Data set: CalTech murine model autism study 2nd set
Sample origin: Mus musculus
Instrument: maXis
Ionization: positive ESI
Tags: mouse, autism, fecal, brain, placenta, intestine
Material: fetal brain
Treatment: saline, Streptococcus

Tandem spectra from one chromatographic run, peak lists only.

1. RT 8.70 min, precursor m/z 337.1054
[337.1069,100.0]  [298.3110,49.1]  [137.1399,12.2]  [255.1234,11.9]  [125.9640,8.1]  [80.9490,7.8]  [187.9616,7.8]  [299.3203,7.8]  [335.2134,7.8]  [322.3175,6.2]

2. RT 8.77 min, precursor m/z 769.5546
[627.5346,100.0]  [184.0744,39.8]  [628.5365,33.5]  [341.3026,27.1]  [769.5610,18.4]  [264.2689,12.2]  [146.9846,10.5]  [548.5508,9.7]  [627.4824,9.1]  [175.1467,8.6]  [577.5198,7.8]  [195.0095,7.7]  [203.1813,7.4]  [185.0828,7.3]  [366.1410,7.1]  [186.0796,6.6]  [216.9466,5.5]  [766.4100,5.5]  [241.2106,5.2]  [549.4964,5.0]  [144.0673,4.9]  [266.8254,4.9]

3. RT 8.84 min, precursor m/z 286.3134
[286.3113,100.0]  [261.8907,30.7]  [284.2994,28.4]  [244.8911,18.7]  [251.9147,12.8]  [263.0579,11.3]  [116.9734,9.7]  [256.8886,9.3]  [215.8895,7.8]  [263.8243,7.8]  [270.2831,7.8]  [212.8784,7.0]  [228.9019,7.0]  [230.9606,7.0]  [232.8540,6.2]  [281.8995,6.2]  [219.0201,5.4]  [279.9034,5.1]

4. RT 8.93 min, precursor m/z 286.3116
[286.3107,100.0]  [263.9049,28.1]  [284.2935,24.6]  [281.9003,22.4]  [261.9014,16.2]  [121.0993,13.2]  [262.9406,12.7]  [280.9128,11.4]  [148.9641,9.6]  [239.9097,9.6]  [273.0682,8.8]  [220.8671,8.3]  [97.0548,7.9]  [177.1677,7.9]  [228.9000,7.9]  [235.8946,7.9]  [238.8775,7.9]  [273.9153,7.9]  [109.1018,7.5]  [263.8672,7.0]  [264.9048,6.6]  [279.9112,5.7]

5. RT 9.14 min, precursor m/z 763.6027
[184.0748,100.0]  [760.5837,19.2]  [185.0778,8.8]  [763.6035,8.5]  [761.5880,8.4]  [125.0003,3.3]

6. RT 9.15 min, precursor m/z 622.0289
[622.0297,100.0]  [619.3665,27.0]  [620.3660,12.3]  [269.9469,9.7]  [476.0061,8.1]  [117.0747,6.6]  [293.1972,6.5]  [245.9390,6.3]  [230.9282,5.7]  [539.9940,5.7]  [618.4887,5.5]  [235.1632,5.2]  [435.1180,5.0]  [478.3384,5.0]  [309.9536,4.9]  [353.0621,4.9]  [288.9300,4.5]  [558.0198,4.5]  [559.0164,4.4]  [243.9445,4.2]  [351.9052,4.2]  [354.2904,4.2]

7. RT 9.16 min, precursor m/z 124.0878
[124.0895,100.0]  [115.9622,10.7]  [108.0404,9.6]  [102.9567,7.4]  [101.9507,7.1]

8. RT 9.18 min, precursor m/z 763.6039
[184.0749,100.0]  [760.5857,20.2]  [761.5887,10.7]  [763.6046,8.6]  [185.0782,7.7]  [759.5748,3.4]  [125.0017,3.3]

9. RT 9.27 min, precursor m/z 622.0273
[622.0322,100.0]  [619.3710,10.9]  [620.4131,8.5]  [393.9729,7.5]  [351.9553,6.9]  [465.3043,6.5]  [477.9991,6.5]  [352.9482,5.6]  [619.5486,5.3]  [206.1429,5.2]  [204.0954,5.0]  [413.9879,5.0]  [252.9189,4.9]  [311.9475,4.9]  [266.9278,4.7]  [539.9882,4.6]  [443.2147,4.0]  [117.0933,3.9]  [184.0617,3.9]  [620.3556,3.9]  [264.9296,3.7]  [250.0296,3.6]

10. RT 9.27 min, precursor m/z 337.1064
[337.1024,100.0]  [335.2284,19.4]  [259.2884,16.7]  [312.8594,13.5]  [132.9937,12.7]  [272.8818,11.1]  [199.0297,10.7]  [212.8806,7.9]  [335.0167,7.9]  [109.1022,7.1]  [296.1254,6.7]  [270.8682,6.0]

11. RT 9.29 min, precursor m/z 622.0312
[622.0337,100.0]  [619.3629,14.5]  [475.9901,12.4]  [289.9377,10.4]  [618.5775,7.3]  [267.9459,6.6]  [269.9319,6.3]  [349.9587,6.1]  [383.0267,6.0]  [574.9023,6.0]  [589.8978,5.6]  [124.0776,5.5]  [610.8612,5.1]  [325.0365,4.9]  [371.9504,4.9]  [532.2382,4.8]  [609.9952,4.8]  [618.8293,4.8]  [87.0332,4.6]  [274.9433,4.6]  [247.9342,4.4]  [343.9799,4.4]

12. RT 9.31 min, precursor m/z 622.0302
[622.0322,100.0]  [477.9910,12.6]  [620.3794,6.9]  [619.3730,6.0]  [540.0067,5.7]  [352.9507,5.6]  [558.0167,5.4]  [212.9150,5.1]  [620.4318,5.0]  [393.9691,4.9]  [287.9463,4.4]  [468.3206,4.2]  [150.0964,3.8]  [265.2723,3.8]  [291.2149,3.8]  [556.3504,3.8]  [249.8932,3.6]  [254.9278,3.5]  [475.9808,3.3]  [500.7435,3.3]  [246.9222,3.2]  [413.9865,3.2]
